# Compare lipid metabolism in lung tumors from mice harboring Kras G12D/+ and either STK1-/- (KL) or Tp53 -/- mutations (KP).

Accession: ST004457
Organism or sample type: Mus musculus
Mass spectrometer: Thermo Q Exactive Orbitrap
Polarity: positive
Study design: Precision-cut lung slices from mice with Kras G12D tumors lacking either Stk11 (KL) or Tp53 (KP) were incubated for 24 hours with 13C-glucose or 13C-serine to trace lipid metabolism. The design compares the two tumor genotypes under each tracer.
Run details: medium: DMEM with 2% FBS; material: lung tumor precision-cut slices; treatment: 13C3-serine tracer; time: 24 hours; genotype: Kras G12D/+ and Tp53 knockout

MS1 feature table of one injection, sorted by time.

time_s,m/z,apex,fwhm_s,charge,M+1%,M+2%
635,671.502,1.2e6,5,1,49,-
635,623.385,1.1e6,5,1,37,-
635,680.522,1.1e6,5,1,42,-
635,673.589,7.3e5,19,-,-,-
635,566.454,5.5e5,6,1,36,-
635,827.522,5.3e5,5,1,38,-
636,786.527,3.1e6,5,1,47,-
636,769.500,1.9e6,6,1,45,-
636,725.511,8.1e5,15,1,44,-
636,720.516,2.1e6,6,1,46,-
636,791.482,9.7e5,5,1,45,-
637,777.505,3.1e6,5,1,30,-
637,843.515,1.5e6,8,1,57,-
637,795.516,2.8e6,7,-,-,-
637,836.543,2.8e6,5,1,47,-
637,647.502,1.7e6,6,1,47,12
637,759.495,1.6e6,5,1,46,-
637,817.498,1.5e6,6,1,44,-
637,831.498,1.0e6,6,1,54,-
637,819.517,9.1e5,6,1,47,-
637,788.675,7.4e5,31,-,-,-
638,809.516,2.7e6,7,1,52,13
638,826.543,2.2e6,7,1,44,12
638,561.487,7.9e5,6,1,41,-
638,812.543,3.8e6,6,1,45,-
638,838.558,3.0e6,12,1,53,17
639,796.519,1.3e6,7,1,26,-
639,729.505,9.8e5,5,1,50,-
639,700.490,4.4e6,6,1,42,9
639,793.498,3.4e6,4,1,46,-
639,711.495,1.1e6,5,1,43,-
639,747.516,1.1e6,9,-,-,-
639,973.724,6.4e5,51,-,-,-
639,865.667,6.1e5,20,-,-,-
640,849.693,2.6e6,43,-,-,-
640,882.753,8.9e5,30,-,-,-
640,791.562,5.1e5,17,1,30,-
641,779.524,1.3e6,17,1,27,-
641,900.712,9.4e5,51,-,-,-
641,862.759,5.4e5,22,1,54,-
